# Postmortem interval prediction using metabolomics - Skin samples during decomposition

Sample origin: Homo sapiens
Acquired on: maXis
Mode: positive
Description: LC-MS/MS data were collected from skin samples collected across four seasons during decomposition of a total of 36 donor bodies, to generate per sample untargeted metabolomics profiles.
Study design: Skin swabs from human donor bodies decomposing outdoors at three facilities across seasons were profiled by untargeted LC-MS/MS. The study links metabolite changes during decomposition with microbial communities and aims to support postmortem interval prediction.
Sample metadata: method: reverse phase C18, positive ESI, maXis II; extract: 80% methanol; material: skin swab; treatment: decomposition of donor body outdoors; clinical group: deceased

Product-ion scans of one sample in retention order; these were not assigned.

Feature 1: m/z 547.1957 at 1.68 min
212.134/62
233.058/134
234.062/76
235.037/55
307.152/44
335.138/59
337.062/185
337.106/999
337.738/29
338.056/98
338.106/316
339.093/57
340.137/39
365.129/131
429.691/25

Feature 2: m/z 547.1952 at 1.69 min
103.046/29
122.028/54
149.064/56
150.068/29
234.073/67
307.370/30
337.035/158
337.104/999
337.160/64
338.039/110
338.072/152
338.117/184
339.114/65
341.938/41
513.179/35
544.882/77

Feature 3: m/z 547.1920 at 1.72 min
222.886/58
232.993/47
233.052/60
233.085/102
234.087/34
285.057/65
303.297/21
319.246/21
337.050/156
337.103/999
337.975/23
338.086/154
338.111/284
339.110/34
340.124/49
341.905/36
406.320/38
407.050/31
491.051/27
491.075/24
505.251/43

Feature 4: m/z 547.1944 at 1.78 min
189.056/86
209.806/29
233.054/81
233.082/123
284.026/52
337.021/130
337.101/999
337.258/24
337.309/28
338.046/50
338.103/288
339.117/68
340.110/55
343.252/28
365.159/40
413.016/100
515.056/52

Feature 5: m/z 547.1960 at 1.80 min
203.083/45
233.077/81
234.085/84
337.106/999
337.179/96
338.047/54
338.075/79
338.114/121
338.187/91
343.092/71
359.002/105
365.128/54
373.072/56
385.040/65
501.032/26
508.959/73

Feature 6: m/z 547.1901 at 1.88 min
233.053/108
233.072/122
234.102/69
337.108/999
337.804/24
339.131/169
365.123/37
404.397/30
407.057/107
413.200/86
417.036/30
461.146/68
496.386/34

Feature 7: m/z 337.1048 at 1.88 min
202.985/17
298.904/6
334.350/6
337.102/999

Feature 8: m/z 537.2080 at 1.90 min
181.052/62
207.090/117
210.177/63
223.048/63
225.109/60
237.079/103
323.248/44
326.101/62
337.014/68
337.036/57
337.102/999
338.099/155
340.423/22
365.134/150
366.133/30
442.698/30
535.200/39

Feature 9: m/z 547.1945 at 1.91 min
209.133/35
220.978/74
233.065/174
233.082/205
253.197/33
285.064/92
291.054/94
307.061/94
337.040/103
337.108/999
338.051/96
338.111/554
339.087/66
342.013/35
371.082/83
423.189/30
503.222/55
545.231/59

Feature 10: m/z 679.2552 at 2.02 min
163.032/38
337.033/45
337.106/446
338.110/100
365.051/23
365.135/999
366.141/305
367.144/36
369.067/21
415.043/22
467.169/23

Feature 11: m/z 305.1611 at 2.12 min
122.004/74
123.007/67
137.062/159
138.060/52
138.075/64
193.052/21
242.031/50
267.126/80
272.093/57
279.082/29
285.088/66
305.158/999

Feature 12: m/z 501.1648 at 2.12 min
137.064/113
163.067/110
187.070/207
215.136/127
239.043/97
253.066/120
261.014/143
261.114/97
269.047/150
281.153/145
319.080/131
346.944/62
371.126/85
411.134/147
426.803/41
473.109/39
499.128/92
499.255/64
501.159/999

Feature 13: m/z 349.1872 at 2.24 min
110.034/64
153.052/60
157.040/16
170.044/34
184.984/20
185.040/34
185.076/246
186.086/89
186.783/14
207.050/66
238.067/42
251.094/59
254.090/43
257.102/36
283.166/48
308.178/44
314.162/28
349.183/999

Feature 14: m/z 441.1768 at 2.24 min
153.041/817
166.061/871
185.083/490
223.136/908
225.064/781
233.014/744
233.034/690
241.109/999
259.067/690
265.118/871
279.168/636
285.038/654
308.004/327
359.736/327

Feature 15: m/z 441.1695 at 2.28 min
109.024/67
113.020/43
115.038/43
178.988/52
190.053/88
201.047/48
201.100/118
203.039/40
204.068/63
223.105/60
233.059/65
233.087/155
239.074/89
246.121/45
255.124/58
259.072/71
277.076/33
281.081/31
311.175/53
330.109/47
381.210/37
441.171/999

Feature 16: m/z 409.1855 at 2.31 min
211.081/283
241.068/195
260.080/212
330.267/80
365.114/133
374.003/80
379.690/80
391.182/110
409.183/999

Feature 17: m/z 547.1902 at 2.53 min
117.054/51
198.121/72
233.076/272
235.093/51
239.058/70
247.907/63
251.142/54
259.052/62
263.082/56
277.050/55
334.118/55
337.014/98
337.104/999
338.105/391
339.056/52
339.112/58
341.298/49
365.130/190
367.084/100
369.132/67
387.083/50
527.143/49

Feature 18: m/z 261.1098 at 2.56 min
161.101/999
207.096/865
230.037/884
239.090/769
243.109/653

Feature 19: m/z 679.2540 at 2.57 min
199.050/27
216.959/32
227.022/32
311.020/29
336.084/27
337.022/43
337.056/66
337.104/528
338.052/25
338.080/60
338.102/43
351.142/28
365.053/73
365.136/999
366.136/297
367.165/43
368.189/25
385.196/35
401.037/25
401.079/36
417.073/29
676.969/25

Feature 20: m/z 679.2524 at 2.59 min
337.101/645
338.065/24
338.111/115
365.058/40
365.137/999
366.093/21
366.137/249
367.147/57
367.182/24

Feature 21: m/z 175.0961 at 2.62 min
83.085/146
111.075/288
133.031/46
153.925/172
157.084/277
159.068/100
162.176/46
175.093/999

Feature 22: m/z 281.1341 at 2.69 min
109.065/107
113.059/66
129.082/105
149.030/107
153.119/87
167.099/70
177.092/87
181.164/82
183.089/37
196.066/53
205.131/74
211.060/71
218.082/34
235.072/86
245.161/47
263.122/249
265.150/124
279.108/68
279.226/79
281.134/999

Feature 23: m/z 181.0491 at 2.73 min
117.379/19
135.120/84
142.026/145
181.050/999

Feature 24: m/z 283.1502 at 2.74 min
121.092/460
125.077/539
125.093/407
127.045/522
127.150/999
128.038/451
167.147/495
169.098/451
178.009/460
181.080/469
195.142/601
226.102/425
234.094/460
237.159/575
238.040/522
247.236/716
248.156/504
249.251/433
264.114/495
265.094/415
281.136/460
281.172/955

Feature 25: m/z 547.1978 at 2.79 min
105.055/58
126.057/70
149.975/63
167.072/54
181.055/72
202.087/71
213.113/55
233.074/172
247.101/65
286.102/155
293.119/52
307.110/64
309.131/53
316.079/72
319.072/52
337.102/999
338.019/52
338.072/133
338.117/198
339.120/87
402.160/61
413.127/89

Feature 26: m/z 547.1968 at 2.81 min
88.008/55
160.980/64
165.116/70
181.040/68
232.929/70
233.078/78
265.107/55
265.148/84
281.140/59
288.095/53
295.148/51
295.197/55
307.164/94
318.219/52
323.137/116
335.041/54
337.102/999
338.001/52
338.109/225
339.104/52
497.146/68
545.243/88

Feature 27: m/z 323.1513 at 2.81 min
86.007/99
125.093/118
139.143/32
167.044/81
171.107/103
177.089/88
215.133/57
247.167/90
249.100/94
257.103/97
305.133/156
307.079/35
307.144/39
321.137/30
323.148/999

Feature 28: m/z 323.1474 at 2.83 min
130.071/212
167.085/189
168.047/95
181.048/132
199.068/125
215.014/110
234.971/136
238.045/95
240.122/132
243.001/212
243.021/159
245.967/174
247.236/121
249.143/182
281.095/231
289.112/132
304.119/140
305.157/178
321.171/140
323.148/999

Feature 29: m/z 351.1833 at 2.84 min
122.063/511
179.068/388
191.028/400
201.054/722
204.024/921
207.067/766
207.090/588
208.083/577
211.050/588
227.167/622
233.078/477
235.167/777
249.135/677
261.142/466
277.167/444
281.056/588
294.135/400
303.137/400
333.165/955
335.144/477
347.205/999
349.178/699

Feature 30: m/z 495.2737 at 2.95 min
85.022/63
103.030/71
153.101/76
163.074/97
187.079/60
207.105/64
267.160/270
268.129/62
277.104/47
283.125/50
288.099/51
299.138/54
315.164/86
325.095/51
329.118/51
337.111/126
356.157/61
366.940/47
403.185/60
437.203/59
493.220/94
495.277/999

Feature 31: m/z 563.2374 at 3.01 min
245.024/146
247.073/237
248.975/200
251.124/179
263.074/200
285.138/179
289.126/158
290.123/216
291.128/228
293.138/182
294.134/158
295.149/173
301.103/158
319.099/152
319.176/176
320.956/255
337.111/999
339.115/161
351.154/240
365.137/203
366.153/146
474.148/146

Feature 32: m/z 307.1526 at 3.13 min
99.040/32
109.104/34
141.095/19
151.127/39
153.088/29
165.043/32
165.094/27
180.100/25
181.052/34
182.122/25
190.079/32
193.109/20
207.131/23
229.146/24
249.059/33
265.039/28
272.175/45
289.130/29
289.179/27
305.084/46
305.136/75
307.151/999

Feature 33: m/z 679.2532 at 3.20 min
143.056/27
171.107/42
181.082/25
335.149/42
335.189/36
337.039/41
337.106/535
338.111/156
339.121/30
351.174/40
353.139/25
363.173/25
365.041/28
365.136/999
365.220/32
366.084/33
366.140/218
367.112/34
367.138/28
367.176/40
367.215/69
368.178/23

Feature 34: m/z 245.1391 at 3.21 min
122.110/999
135.119/500
154.124/697
184.144/408
211.119/618
221.033/434
226.118/934
227.159/618
229.137/460

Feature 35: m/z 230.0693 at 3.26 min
105.035/999
106.014/67
106.036/118
145.012/77
149.066/246
150.065/200
160.994/173
163.032/117
179.008/94
181.040/115
196.971/80
197.015/363
207.050/184
211.077/66
212.062/67
212.098/167
214.964/55
215.024/771
216.025/105
225.061/218
226.069/64
230.067/885

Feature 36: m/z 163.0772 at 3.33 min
105.032/396
106.041/58
137.995/89
141.030/24
151.056/116
163.079/999

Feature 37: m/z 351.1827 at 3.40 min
105.034/48
127.041/62
140.040/59
147.041/51
149.057/69
191.061/93
207.037/50
232.027/50
235.095/255
236.097/74
237.095/49
251.129/48
277.104/113
293.147/125
307.145/54
333.162/52
333.200/76
334.241/60
335.178/53
349.157/104
349.193/82
351.187/999

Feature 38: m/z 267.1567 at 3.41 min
109.102/613
139.095/613
148.066/466
151.108/749
183.214/216
192.095/522
193.093/227
197.018/590
215.010/397
219.127/204
249.056/931
249.108/999
249.153/568
251.203/590
252.077/443
263.077/568
265.136/454

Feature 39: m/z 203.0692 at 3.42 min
167.070/999
169.093/859

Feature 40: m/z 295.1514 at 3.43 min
96.089/303
107.088/216
109.028/216
139.114/240
144.093/211
148.121/195
149.127/394
167.108/282
167.144/999
168.153/191
169.105/253
179.005/469
200.160/187
211.071/332
211.098/199
215.021/207
237.140/203
259.164/245
276.141/220
279.131/340
287.059/216
295.152/949

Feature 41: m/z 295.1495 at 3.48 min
81.070/79
109.095/80
165.023/70
165.167/70
179.140/79
180.008/92
189.127/87
197.006/67
211.094/70
215.018/78
239.110/100
243.110/74
269.178/87
275.149/66
276.133/103
277.115/70
277.168/117
278.138/66
293.082/79
293.137/88
293.166/110
295.150/999

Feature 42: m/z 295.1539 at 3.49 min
95.055/129
105.027/152
123.068/146
135.072/95
139.075/152
165.092/194
197.089/152
197.116/138
211.063/129
237.216/140
243.134/177
252.203/109
273.073/146
274.125/95
277.155/112
277.214/98
278.174/104
279.108/112
279.207/115
293.137/138
293.167/210
295.153/999

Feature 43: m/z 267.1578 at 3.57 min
123.034/72
130.064/34
149.034/100
185.115/98
205.089/93
209.116/108
215.049/108
239.075/94
245.060/88
247.241/64
249.124/96
251.200/76
259.101/77
265.123/118
265.178/67
267.155/999

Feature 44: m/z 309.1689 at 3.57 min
162.006/232
165.136/303
179.102/143
189.134/210
199.158/161
216.129/236
223.179/161
227.025/196
227.167/294
247.101/285
247.167/227
265.149/125
273.136/241
275.178/196
278.929/89
281.150/161
291.134/196
293.166/49
307.145/303
307.198/245
309.172/999

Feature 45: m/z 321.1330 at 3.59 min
99.006/729
99.044/567
137.059/742
145.079/445
173.120/688
179.112/243
205.057/999
247.080/823
261.179/580
279.188/337
285.111/904
287.158/634
290.776/162
319.091/580
319.123/688
319.212/513

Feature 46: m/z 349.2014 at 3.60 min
105.035/99
107.046/76
107.093/63
134.069/97
135.084/70
173.035/64
177.088/71
207.058/77
209.106/93
223.164/73
233.188/73
239.129/70
249.099/57
267.213/70
285.131/93
313.239/69
319.153/59
331.195/71
347.138/129
347.184/179
347.258/60
349.198/999

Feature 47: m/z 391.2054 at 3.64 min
126.092/88
135.075/117
149.037/103
149.057/103
182.033/90
183.108/96
213.114/177
227.131/183
229.112/114
231.136/88
235.082/102
243.124/90
249.040/91
289.156/100
294.153/103
295.096/100
311.112/88
373.147/103
373.179/172
389.153/93
389.199/331
391.204/999

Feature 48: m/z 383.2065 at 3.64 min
99.082/679
123.028/659
127.115/579
151.043/859
161.102/669
163.082/519
165.072/799
178.022/789
183.101/979
203.107/500
211.054/510
236.118/529
238.142/519
247.140/579
251.139/579
253.069/599
351.121/500
365.201/589
365.245/609
371.081/999
381.141/599
381.213/529

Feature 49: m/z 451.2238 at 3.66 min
99.060/292
111.042/337
137.046/308
147.036/308
163.065/283
171.036/258
199.103/225
217.132/246
234.165/233
249.102/316
307.189/233
320.117/233
327.138/262
333.068/391
334.204/250
343.156/266
350.173/237
411.165/241
449.218/475
449.253/292
449.280/329
451.219/999

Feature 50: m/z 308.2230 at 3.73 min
108.076/136
125.061/125
178.113/125
191.151/132
207.099/157
230.101/141
235.133/99
247.086/110
256.057/108
262.222/388
263.223/169
268.055/113
271.182/103
274.073/101
279.123/117
290.154/237
290.209/999
291.122/110
291.184/221
291.206/164
301.123/94
306.210/127

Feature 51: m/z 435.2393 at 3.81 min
109.071/245
173.082/119
177.109/131
181.049/117
192.082/117
213.104/112
223.099/114
225.039/112
226.109/133
236.101/143
251.155/112
265.117/121
273.124/176
296.158/157
317.163/109
338.141/126
359.146/112
420.254/119
433.145/195
433.222/350
433.328/181
435.235/999

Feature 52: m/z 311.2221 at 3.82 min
94.068/265
111.072/310
125.097/245
151.025/298
155.112/550
156.067/241
158.108/432
163.115/265
169.122/330
175.152/404
177.095/261
189.135/265
193.162/926
194.158/277
211.164/640
255.094/294
277.193/404
280.191/261
291.190/236
293.218/999
295.142/387
295.194/355

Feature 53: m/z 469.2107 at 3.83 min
138.060/432
183.089/408
186.092/512
233.076/600
247.112/464
251.128/440
261.103/584
262.120/440
265.127/543
265.154/432
295.050/424
313.094/448
314.128/440
385.123/663
405.237/464
406.191/615
410.201/456
425.214/424
427.135/408
449.263/408
467.241/791
467.275/999

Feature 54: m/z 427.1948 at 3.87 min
99.044/87
125.096/135
167.113/115
180.996/90
181.997/95
205.106/107
209.075/170
211.130/118
233.160/98
239.070/142
244.106/83
291.165/138
300.100/105
356.180/78
369.161/83
388.108/120
389.193/93
389.214/115
395.252/93
425.149/201
425.220/433
427.192/999

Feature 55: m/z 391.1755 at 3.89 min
129.094/277
148.971/369
149.056/186
168.044/285
171.103/213
189.111/292
190.095/224
203.099/338
203.128/217
217.105/361
217.150/274
233.077/213
245.140/999
337.207/228
338.221/353
355.184/296
356.216/270
373.173/312
373.213/387
374.227/524
389.183/749
389.241/220

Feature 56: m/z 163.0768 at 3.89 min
99.062/139
105.033/307
163.080/999

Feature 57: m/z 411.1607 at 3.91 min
117.062/75
131.067/64
145.067/69
203.076/63
223.143/69
225.148/63
231.100/77
232.101/77
233.125/81
259.144/72
266.110/63
285.061/63
289.212/63
291.119/119
319.196/78
351.135/169
393.196/68
393.256/85
409.123/109
409.205/118
409.259/163
411.159/999

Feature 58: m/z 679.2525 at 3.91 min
107.080/33
109.105/22
115.069/24
159.118/23
163.084/22
185.081/25
227.058/31
243.102/27
281.157/31
323.132/25
335.181/26
337.009/28
337.099/475
338.105/97
363.167/26
363.221/34
365.051/37
365.137/999
366.087/40
366.140/224
367.142/69
367.216/26

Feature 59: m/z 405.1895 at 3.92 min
111.024/538
147.040/557
163.075/721
165.067/807
176.074/605
182.106/538
189.112/519
191.062/538
199.074/625
209.110/519
211.073/538
219.159/711
221.141/519
229.031/625
240.167/615
243.125/999
245.152/625
249.116/644
279.220/576
363.131/557
387.210/721
403.230/769

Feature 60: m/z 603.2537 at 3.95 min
197.197/20
243.098/50
261.069/30
261.109/239
262.112/32
279.105/22
351.138/20
364.975/21
365.137/999
365.198/44
366.137/230
367.147/22
367.205/28
395.150/21
